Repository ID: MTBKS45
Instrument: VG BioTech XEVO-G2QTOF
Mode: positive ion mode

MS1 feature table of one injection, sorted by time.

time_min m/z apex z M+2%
1.02 169.037 3.1e2 - -
1.02 197.044 2.7e2 - -
1.03 476.015 3.3e2 - -
1.03 133.061 3.1e2 - -
1.03 313.136 3.1e2 - -
1.03 235.020 3.0e2 - -
1.03 310.087 6.0e2 - -
1.04 230.986 3.0e2 - -
1.06 175.023 5.3e2 - -
1.06 310.093 4.8e2 - -
1.06 236.016 3.2e2 - -
1.07 198.061 3.6e2 - -
1.07 381.078 5.9e2 - -
1.07 197.062 4.8e2 - -
1.07 133.059 3.7e2 - -
1.07 230.989 4.0e2 - -
1.08 196.045 5.4e2 - -
1.08 172.977 2.8e2 - -
1.08 176.123 3.2e2 - -
1.08 141.018 2.7e2 - -
1.09 143.031 3.1e2 - -
1.09 310.087 4.8e2 - -
1.09 133.061 3.3e2 - -
1.10 310.093 5.3e2 - -
1.10 263.012 3.8e2 - -
1.10 197.070 2.7e2 - -
1.10 160.063 3.2e2 - -
1.11 381.081 4.2e2 - -
1.11 133.057 4.1e2 - -
1.11 162.021 2.7e2 - -
1.11 358.095 2.8e2 - -
1.12 234.018 4.2e2 - -
1.12 172.977 3.3e2 - -
1.13 131.034 4.8e2 - -
1.13 346.043 3.4e2 - -
1.13 189.040 3.2e2 - -
1.14 212.059 4.9e2 - -
1.14 230.994 2.8e2 - -
1.14 133.060 4.3e2 - -
1.16 310.089 4.0e2 - -
1.16 189.039 2.9e2 - -
1.16 233.060 2.7e2 - -
1.16 212.058 5.4e2 - -
1.16 234.019 3.5e2 - -
1.17 157.010 2.9e2 - -
1.17 157.013 4.0e2 - -
1.17 263.016 3.4e2 - -
1.17 175.020 3.1e2 - -
1.18 141.019 2.9e2 - -
1.18 196.045 4.1e2 - -
1.19 141.017 2.7e2 - -
1.19 162.023 3.1e2 - -
1.19 158.961 4.3e2 1 -
1.19 309.098 6.2e2 - -
1.20 263.017 3.0e2 - -
1.21 310.092 3.4e2 - -
1.21 141.019 3.0e2 - -
1.22 196.045 3.9e2 - -
1.22 310.084 3.1e2 - -
1.23 131.033 4.4e2 - -
1.23 177.039 4.3e2 - -
1.23 310.088 3.2e2 - -
1.24 147.076 3.6e2 - -
1.25 212.059 6.5e2 - -
1.26 196.047 3.8e2 - -
1.26 157.013 2.8e2 - -
1.26 309.097 5.3e2 - -
1.27 196.043 2.8e2 - -
1.27 263.085 3.7e2 - -
1.29 358.099 3.3e2 - -
1.29 158.961 6.4e2 - -
1.29 251.067 3.3e2 - -
1.30 263.088 4.9e2 - -
1.31 358.101 2.8e2 - -
1.31 250.013 2.7e2 - -
1.31 175.024 2.8e2 - -
1.32 250.018 3.0e2 - -
1.33 158.962 5.0e2 - -
1.35 196.043 3.1e2 - -
1.35 196.062 6.3e2 - -
1.36 179.046 4.3e2 - -
1.36 263.087 3.7e2 - -
1.36 158.959 5.2e2 - -
1.36 196.047 3.0e2 - -
1.37 309.093 4.8e2 - -
1.37 118.030 3.0e2 - -
1.38 118.032 5.7e2 - -
1.38 169.036 3.8e2 - -
1.39 309.097 4.5e2 - -
1.39 348.066 2.9e2 - -
1.39 130.049 4.2e2 - -
1.39 382.038 2.7e2 - -
1.40 348.070 3.6e2 - -
1.40 160.059 3.2e2 - -
1.40 233.058 3.5e2 - -
1.41 113.965 2.8e2 - -
1.42 158.964 6.2e2 - -
1.42 130.053 5.0e2 - -
1.42 196.060 3.9e2 - -
1.42 130.965 3.2e2 - -
1.43 196.042 3.2e2 - -
1.43 263.088 2.7e2 - -
1.43 196.047 5.0e2 - -
1.43 358.093 3.4e2 - -
1.44 150.055 4.3e2 - -
1.44 196.063 3.8e2 - -
1.44 186.954 4.1e2 - -
1.45 310.085 6.0e2 - -
1.46 358.098 3.6e2 - -
1.47 310.095 5.5e2 - -
1.47 133.027 3.0e2 - -
1.47 196.062 5.5e2 - -
1.47 251.068 4.0e2 - -
1.47 128.950 3.0e2 - -
1.48 150.059 5.9e2 - -
1.49 263.087 2.7e2 - -
1.49 196.045 5.7e2 - -
1.50 133.031 4.4e2 - -
1.50 358.095 3.1e2 - -
1.51 251.068 4.0e2 - -
1.51 130.968 2.9e2 - -
1.52 130.049 5.5e2 - -
1.52 251.069 4.3e2 - -
1.52 311.091 3.0e2 - -
1.52 340.080 3.5e2 - -
1.53 330.120 3.3e2 - -
1.53 346.046 3.2e2 - -
1.53 130.965 2.7e2 - -
1.53 130.050 3.3e2 - -
1.53 186.956 3.3e2 - -
1.54 196.064 4.2e2 - -
1.54 130.048 3.8e2 - -
1.56 340.079 2.9e2 - -
1.57 196.046 4.2e2 - -
1.58 330.115 3.4e2 - -
1.59 168.065 2.7e2 - -
1.59 340.081 2.8e2 - -
1.59 196.061 3.4e2 - -
1.60 175.119 5.8e2 - -
1.60 482.102 2.9e2 - -
1.60 130.052 2.8e2 - -
1.60 310.085 5.4e2 - -
1.61 358.097 3.2e2 - -
1.62 196.046 4.5e2 1 -
1.62 186.956 4.1e2 - -
1.63 330.115 3.0e2 - -
1.63 159.967 2.9e2 - -
1.64 263.089 2.8e2 - -
1.64 175.122 4.3e2 - -
1.65 309.094 3.5e2 - -
1.65 130.052 3.2e2 - -
1.66 175.121 4.3e2 - -
1.66 196.053 3.1e2 - -
1.67 186.956 3.7e2 - -
1.69 358.094 6.0e2 - -
1.69 159.967 2.8e2 - -
1.69 175.118 5.3e2 - -
1.69 196.064 3.8e2 - -
1.72 428.038 4.1e2 - -
1.72 146.067 5.1e2 - -
1.72 438.057 4.2e2 - -
1.73 491.974 4.4e2 - -
1.73 123.054 2.9e2 - -
1.73 130.031 5.8e2 - -
1.73 928.015 3.4e2 - -
1.73 276.003 4.2e2 - -
1.73 796.139 3.8e2 - -
1.74 797.131 2.7e2 - -
1.74 129.036 4.8e2 - -
1.74 796.151 2.9e2 - -
1.74 438.054 6.5e2 - -
1.74 129.059 4.7e2 1 -
1.74 797.149 3.9e2 1 -
1.74 361.095 2.8e2 - -
1.74 875.106 3.9e2 - -
1.75 664.105 2.8e2 - -
1.75 796.169 2.7e2 - -
1.75 928.027 3.3e2 - -
1.75 769.172 3.5e2 1 -
1.75 256.130 2.7e2 - -
1.76 412.020 2.7e2 - -
1.76 275.997 3.2e2 - -
1.76 664.113 3.8e2 - -
1.76 124.039 2.8e2 - -
1.77 186.954 3.0e2 - -
1.77 241.156 4.4e2 - -
1.77 256.126 3.6e2 - -
1.77 270.097 5.1e2 - -
1.77 172.061 3.3e2 - -
1.78 308.089 6.0e2 - -
1.78 229.155 3.7e2 - -
1.78 124.038 3.5e2 - -
1.78 148.060 2.8e2 - -
1.79 186.957 3.6e2 - -
1.80 312.129 4.6e2 1 -
1.80 147.042 3.6e2 - -
1.80 186.954 2.7e2 - -
1.80 166.059 5.4e2 - -
1.80 190.071 4.2e2 - -
1.81 328.130 2.7e2 - -
